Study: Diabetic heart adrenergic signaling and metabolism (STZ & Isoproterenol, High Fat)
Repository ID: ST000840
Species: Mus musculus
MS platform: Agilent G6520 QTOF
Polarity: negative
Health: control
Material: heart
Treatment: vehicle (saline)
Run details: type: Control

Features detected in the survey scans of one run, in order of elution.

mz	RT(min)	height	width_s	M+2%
817.535	1.04	8.9e2	6	-
603.941	1.06	9.4e2	36	-
275.097	1.06	8.6e2	13	-
247.034	1.08	1.3e3	63	-
679.481	1.13	9.3e2	17	-
247.037	1.14	9.3e2	7	-
465.106	1.16	1.0e3	7	-
280.224	1.18	1.2e3	62	-
232.992	1.18	8.5e2	15	-
794.541	1.19	1.1e3	26	-
672.536	1.21	8.4e2	31	-
176.036	1.23	1.5e3	72	-
711.921	1.26	8.3e2	20	-
198.945	1.26	8.3e2	88	-
652.529	1.28	8.4e2	25	-
327.219	1.31	1.8e3	66	-
874.496	1.31	9.5e2	19	-
703.478	1.32	8.7e2	29	-
232.990	1.39	1.1e3	15	-
701.475	1.42	1.8e3	28	-
391.271	1.44	1.0e3	37	-
407.142	1.47	1.0e3	16	-
851.475	1.49	1.1e3	60	-
271.088	1.49	1.1e3	64	-
247.035	1.51	1.1e3	9	-
703.471	1.51	9.3e2	10	-
991.921	1.51	9.0e2	63	-
678.571	1.51	8.3e2	27	-
651.550	1.51	8.3e2	25	-
331.252	1.52	9.9e2	9	-
391.277	1.52	8.7e2	9	-
683.559	1.52	8.2e2	25	-
585.323	1.54	1.5e3	6	-
285.087	1.54	1.4e3	46	-
653.514	1.54	9.0e2	20	-
618.561	1.56	2.0e3	47	24
794.532	1.56	1.1e3	13	-
289.047	1.56	9.6e2	30	-
653.525	1.56	7.9e2	22	-
309.211	1.57	1.9e3	12	-
